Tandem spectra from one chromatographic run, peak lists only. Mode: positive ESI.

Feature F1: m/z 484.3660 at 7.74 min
> 50 %: 133.084, 475.852, 362.224, 373.212, 89.058, 476.347
10–50 %: 482.399, 183.057, 478.331, 124.083, 141.160, 371.218, 221.143, 243.150, 476.845, 117.092, 208.127, 362.291

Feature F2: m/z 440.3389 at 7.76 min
> 50 %: 318.196, 434.295, 133.085, 89.060, 431.818
10–50 %: 252.158, 90.065, 188.099, 326.709, 99.890, 327.207, 434.808, 221.141, 329.685, 416.262, 419.725, 432.310, 432.793

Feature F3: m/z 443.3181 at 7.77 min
> 50 %: 434.307, 434.801, 318.702, 133.088, 432.833, 276.161, 89.060, 232.181, 337.240, 329.693
10–50 %: 146.091, 240.919, 166.091, 329.186, 307.707, 102.063, 115.078, 319.198

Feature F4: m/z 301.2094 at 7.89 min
> 50 %: 301.209
10–50 %: 259.249, 238.230, 119.088, 275.254
≤ 10 %: 258.253, 159.083, 240.234, 118.092, 215.201, 239.229, 258.297, 109.097, 284.180, 98.106, 185.927, 276.284, 257.244

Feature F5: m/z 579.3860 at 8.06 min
> 50 %: 545.326, 545.359, 577.372, 437.330
10–50 %: 313.282, 563.095, 325.208, 227.210, 134.089, 184.075, 279.242, 175.119, 231.143, 302.168, 140.120, 558.594, 163.115, 523.421

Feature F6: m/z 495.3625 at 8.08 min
> 50 %: 495.368, 195.133
10–50 %: 121.107, 152.074, 249.175, 391.312, 133.087, 316.265, 81.067, 336.282, 107.091, 377.272, 93.067, 381.275, 115.078, 217.131, 491.761, 187.136

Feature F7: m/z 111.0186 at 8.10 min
> 50 %: 109.016
10–50 %: 102.848

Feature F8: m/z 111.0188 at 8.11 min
> 50 %: 109.021, 88.003, 97.006
10–50 %: 101.005, 89.009
≤ 10 %: 109.105

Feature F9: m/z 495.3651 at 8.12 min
> 50 %: 495.361
10–50 %: 99.122, 175.132
≤ 10 %: 125.097, 183.094, 172.109, 95.075, 311.271, 477.410, 189.161, 289.168, 381.293, 196.103, 300.149, 451.350, 97.098, 210.996, 372.249

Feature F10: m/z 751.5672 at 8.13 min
> 50 %: 173.150, 749.533, 115.110, 328.272, 145.107
10–50 %: 115.078, 179.148, 744.114, 136.120, 269.718, 173.185, 214.158, 221.144, 394.799, 568.447, 231.194, 299.240, 527.243

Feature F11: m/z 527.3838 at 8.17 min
> 50 %: 467.349, 283.165, 509.400, 227.131, 479.407
10–50 %: 187.148, 151.114, 525.381, 525.433, 133.085, 221.058, 449.337, 171.107, 141.162, 199.152, 351.282, 198.171, 140.158

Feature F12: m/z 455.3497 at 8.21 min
> 50 %: 137.130, 455.344
10–50 %: 354.306, 385.232, 186.139, 199.183, 109.101, 253.185, 261.210, 187.154, 395.316, 396.338, 131.077, 165.089, 179.109, 453.304, 183.132, 437.337

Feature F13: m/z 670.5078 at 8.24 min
> 50 %: 670.509
10–50 %: 91.075, 133.094, 175.116, 177.113, 167.102, 187.141, 651.318, 297.280, 540.846, 271.245, 388.818, 103.072, 193.130, 664.883, 321.173, 629.212, 503.172

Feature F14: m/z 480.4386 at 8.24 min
> 50 %: 223.128, 480.432, 97.104, 135.097, 167.061, 133.087, 82.989, 121.063, 239.151, 178.173, 280.266, 306.227, 332.790, 430.287, 216.918, 238.144, 463.448, 262.264

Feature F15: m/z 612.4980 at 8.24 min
> 50 %: 612.506, 351.270
10–50 %: 529.386, 594.501, 183.111, 595.500, 424.742, 133.083, 269.277, 357.324, 243.118, 557.401, 199.115, 124.036, 303.281, 352.792, 483.905, 205.118

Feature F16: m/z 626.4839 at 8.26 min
> 50 %: 626.480, 133.084
10–50 %: 205.135, 182.893, 225.174, 483.385, 165.928, 219.144, 211.083, 216.132, 609.489, 623.508, 425.369, 541.318, 295.204, 448.770, 161.113, 177.097

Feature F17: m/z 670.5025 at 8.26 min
> 50 %: 670.502
10–50 %: 409.079, 157.086, 235.025, 137.096, 232.139, 133.084, 591.856, 666.992, 425.341, 312.831, 635.496, 227.125, 619.427, 275.198, 198.118, 106.081, 307.233

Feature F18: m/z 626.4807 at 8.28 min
> 50 %: 626.475
10–50 %: 133.089, 198.079, 415.415, 89.062, 223.156, 495.341, 320.048, 268.075, 608.383, 315.282, 317.170, 624.437, 437.412, 228.119, 307.258, 488.779, 187.097

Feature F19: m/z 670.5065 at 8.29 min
> 50 %: 670.500, 667.505, 99.120, 168.091, 184.901, 335.239, 218.148, 309.307, 89.056, 215.148, 267.180, 417.415, 658.971, 415.233
10–50 %: 180.097, 205.109, 283.263, 411.357

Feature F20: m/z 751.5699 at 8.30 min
> 50 %: 751.576, 173.154
10–50 %: 269.711, 244.169, 298.739, 233.178, 389.280, 175.136, 328.265, 115.106, 749.525, 214.154, 215.145, 745.507, 445.305, 270.717, 656.568, 431.825

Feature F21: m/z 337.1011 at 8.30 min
> 50 %: 337.102
10–50 %: 157.939, 303.315, 272.854, 335.187, 151.094, 276.862, 333.668, 281.125, 319.283
≤ 10 %: 333.929

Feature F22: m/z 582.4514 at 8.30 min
> 50 %: 582.451
10–50 %: 565.453, 158.965, 355.402, 98.104, 315.317, 431.396, 574.029, 249.026, 428.749, 299.185, 390.242, 117.055, 580.455, 141.161, 368.259, 559.998, 137.061

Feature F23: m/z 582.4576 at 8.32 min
> 50 %: 582.456
10–50 %: 111.135, 209.121, 261.180, 177.117, 117.085, 158.965, 212.237, 565.461, 165.157, 305.177, 133.083, 145.043, 383.365, 196.108, 221.144, 311.310, 327.203

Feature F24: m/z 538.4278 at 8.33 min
> 50 %: 101.055, 344.271, 89.058, 226.958, 283.177, 536.384, 382.268, 205.113, 311.155, 493.400, 133.083, 514.174, 321.270, 189.167, 306.237, 282.243, 444.827, 299.299

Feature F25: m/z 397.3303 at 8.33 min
> 50 %: 351.173, 230.874, 239.145, 176.004, 109.101, 184.890, 361.141, 395.364, 173.123, 211.146, 200.143, 140.068, 239.095, 267.037
10–50 %: 206.084, 220.875, 242.845, 163.145

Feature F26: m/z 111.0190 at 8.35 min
> 50 %: 100.010, 109.025, 97.006, 99.006
10–50 %: 106.011, 111.021, 88.005, 100.920, 99.079, 109.108
≤ 10 %: 99.858

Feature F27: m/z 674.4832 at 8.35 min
> 50 %: 401.219, 227.129, 171.100, 383.207, 469.341
10–50 %: 243.143, 189.109, 149.054, 469.390, 446.309, 139.075, 203.105, 670.533, 251.193, 385.221, 633.443, 205.110, 188.986

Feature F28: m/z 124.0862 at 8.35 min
> 50 %: 124.086
≤ 10 %: 95.367

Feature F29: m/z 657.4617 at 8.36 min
> 50 %: 227.132, 401.214, 657.466, 487.291, 383.211, 548.497, 401.870
10–50 %: 175.103, 539.386, 120.985, 297.202, 230.144, 639.446, 119.083, 135.106, 589.478, 483.472, 111.081

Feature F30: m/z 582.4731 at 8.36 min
> 50 %: 285.247, 384.369, 99.047, 165.089, 261.148, 421.259, 85.028, 262.954, 98.100, 227.237
10–50 %: 249.080, 391.347, 580.421, 562.444, 125.059, 412.358, 177.111, 215.166

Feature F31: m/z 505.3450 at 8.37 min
> 50 %: 505.349
10–50 %: 107.966, 381.320, 252.884, 503.408, 89.062, 181.061, 195.138, 203.056, 489.408, 206.158, 97.104, 118.061, 463.360, 224.131, 243.152, 313.087, 379.173

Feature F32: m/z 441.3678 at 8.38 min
> 50 %: 441.371
10–50 %: 241.233, 357.820, 159.128, 199.143, 185.142, 233.194, 175.145, 303.229, 95.083, 123.115, 300.976, 439.398, 105.067, 80.943, 235.162, 288.251, 147.121

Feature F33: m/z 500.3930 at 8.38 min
> 50 %: 465.358, 483.360, 209.118
10–50 %: 297.777, 497.363, 461.342, 167.110, 321.169, 426.464, 287.272, 140.900, 184.893, 117.087, 303.821, 477.345, 107.084, 313.263, 452.478

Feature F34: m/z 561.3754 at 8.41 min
> 50 %: 561.370
10–50 %: 505.382, 185.886, 263.153, 109.103, 180.150, 137.094, 274.143, 559.417, 297.040, 305.122, 373.861, 518.217, 169.014, 559.400, 318.818, 541.479, 179.100

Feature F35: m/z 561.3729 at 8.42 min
> 50 %: 561.373, 353.315
10–50 %: 249.115, 471.108, 491.121, 278.233, 414.177, 305.136, 445.302, 89.058, 554.917, 559.374, 267.272, 411.366, 559.387, 505.677, 353.211, 401.010

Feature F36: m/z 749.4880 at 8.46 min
> 50 %: 749.485
10–50 %: 173.155, 747.505, 320.162, 177.172, 133.083, 349.265, 329.249, 193.166, 281.149, 155.181, 306.280, 231.182, 159.141, 412.919, 267.130, 533.373, 261.209

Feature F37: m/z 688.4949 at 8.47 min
> 50 %: 227.126, 397.225, 671.457, 653.460, 171.099
10–50 %: 505.342, 189.110, 125.095, 416.237, 437.192, 415.229, 483.371, 435.206, 672.460, 183.109, 485.428, 379.301, 651.459

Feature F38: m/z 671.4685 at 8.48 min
> 50 %: 397.222, 483.363, 227.124, 415.234
10–50 %: 671.462, 189.112, 669.458, 245.143, 653.450, 668.502, 125.090, 416.227, 259.170, 155.109, 173.128, 261.110, 379.208, 469.263

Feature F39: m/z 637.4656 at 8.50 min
> 50 %: 329.237, 635.449, 635.497, 628.958, 133.089
10–50 %: 127.075, 637.473, 629.455, 199.141, 297.308, 155.181, 512.977, 123.135, 77.023, 227.141, 164.104, 91.047, 99.047

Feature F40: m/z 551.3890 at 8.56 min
> 50 %: 551.396
10–50 %: 549.380, 540.922, 90.065, 406.244, 531.341, 111.114, 303.170, 409.296, 415.270, 199.124, 232.127, 528.971, 133.083, 408.187, 529.501, 483.026, 548.338

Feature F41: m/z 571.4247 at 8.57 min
> 50 %: 563.918, 183.119, 569.425, 253.142, 562.940, 81.066, 89.061, 529.355, 436.765, 233.076, 425.324, 212.127, 243.158, 428.779, 215.055, 535.441, 114.087, 238.162

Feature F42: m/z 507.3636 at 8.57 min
> 50 %: 507.362
10–50 %: 142.087, 121.048, 275.280, 382.323, 215.128, 221.129, 341.290, 415.708, 505.416, 177.121, 338.121, 123.944, 123.115, 130.157, 447.936, 193.122, 285.277

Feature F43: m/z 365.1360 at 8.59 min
> 50 %: 365.135
10–50 %: 190.087, 118.087, 323.997, 218.873, 146.110, 268.160, 363.108, 349.362, 282.979, 323.085
≤ 10 %: 361.232, 356.284, 336.310, 156.857

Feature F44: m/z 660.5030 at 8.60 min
> 50 %: 625.474, 483.364
10–50 %: 123.082, 171.117, 229.144, 173.128, 658.492, 280.942, 657.390, 554.313, 121.006, 317.195, 342.201, 591.865, 385.248, 315.258, 80.943, 588.461

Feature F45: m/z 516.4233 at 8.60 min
> 50 %: 313.271, 481.400, 243.157, 482.380, 249.115
10–50 %: 206.896, 298.732, 175.135, 147.116, 481.375, 141.126, 482.402, 510.907, 221.138, 151.075, 479.376, 482.385, 263.195

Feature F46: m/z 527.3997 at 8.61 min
> 50 %: 133.083, 485.349, 87.044, 303.257, 129.095, 394.282, 392.744, 113.133, 177.114, 518.922, 320.180, 300.194, 380.274, 135.095, 461.381, 255.230, 524.586, 243.152

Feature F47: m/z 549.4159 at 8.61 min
> 50 %: 413.320, 125.075, 197.073, 89.064, 125.101, 133.087, 540.900, 547.449, 177.105, 399.800, 151.078, 245.155, 470.387, 298.165, 319.675, 186.953, 185.120, 542.419

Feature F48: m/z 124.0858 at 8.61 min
> 50 %: 124.086
10–50 %: 80.370

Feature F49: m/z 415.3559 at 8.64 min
> 50 %: 415.351, 413.275, 298.254
10–50 %: 413.329, 125.128, 241.851, 118.040, 151.109, 368.221, 259.253, 397.328, 284.800, 203.124, 313.206, 398.398, 301.286, 326.208, 397.438

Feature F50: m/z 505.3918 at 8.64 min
> 50 %: 361.791, 177.122, 499.866, 293.195, 91.075, 399.811, 503.377, 221.138, 362.222, 144.072, 189.093, 128.144, 370.739, 491.424, 133.085, 371.160, 298.165, 373.197

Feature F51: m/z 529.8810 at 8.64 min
> 50 %: 133.088, 519.895, 318.219, 355.324, 89.054, 447.393, 340.290, 392.744, 333.185, 102.065, 519.388
10–50 %: 87.042, 276.250, 475.388, 478.566, 167.113, 177.113, 107.966

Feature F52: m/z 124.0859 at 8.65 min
> 50 %: 124.084
10–50 %: 123.088, 123.959, 124.041, 123.044

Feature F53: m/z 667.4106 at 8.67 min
> 50 %: 665.442, 599.431, 665.545
10–50 %: 528.714, 664.551, 665.714, 495.385, 246.068, 303.163, 558.707, 251.070, 283.273, 664.516, 271.189, 519.362, 229.147, 621.744, 505.386

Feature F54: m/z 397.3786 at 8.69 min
> 50 %: 397.381, 395.361, 133.098, 147.115, 131.086, 107.086, 173.129
10–50 %: 157.094, 145.097, 325.276, 105.066, 289.284, 256.209, 395.248, 171.117, 198.146, 125.126, 225.153

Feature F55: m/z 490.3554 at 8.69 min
> 50 %: 233.112, 101.069, 236.130, 437.372, 187.100, 369.218, 457.325, 111.117, 120.980, 117.092, 272.058, 233.215
10–50 %: 195.102, 277.174, 321.940, 322.107, 488.284, 336.821

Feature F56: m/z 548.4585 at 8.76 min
> 50 %: 548.460, 115.108
10–50 %: 298.738, 173.151, 232.191, 537.986, 204.098, 546.530, 307.259, 231.192, 528.510, 101.096, 115.965, 539.503, 212.185, 233.169, 269.709, 229.195

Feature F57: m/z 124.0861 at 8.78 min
> 50 %: 124.086
10–50 %: 83.058

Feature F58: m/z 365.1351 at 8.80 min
> 50 %: 365.130, 252.876
10–50 %: 276.899, 184.891, 158.965, 180.909, 249.106, 319.277, 221.094, 363.268, 154.056, 349.213, 195.928, 226.952
≤ 10 %: 156.007, 178.938, 213.781

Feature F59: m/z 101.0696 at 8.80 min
> 50 %: 101.072, 101.096

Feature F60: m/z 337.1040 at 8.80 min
> 50 %: 337.105
10–50 %: 181.193, 109.099, 244.244, 140.068, 136.908, 222.910, 89.056, 319.277, 304.314, 184.893, 242.044, 320.233, 236.130, 303.190, 82.946, 294.835, 289.730

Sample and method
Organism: Homo sapiens
Mass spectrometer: maXis
Material: skin swab, Foot
Method: C18 positive ESI, maXis Q-TOF
Clinical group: healthy
Time: week 9
Treatment: personal products resumed
Title: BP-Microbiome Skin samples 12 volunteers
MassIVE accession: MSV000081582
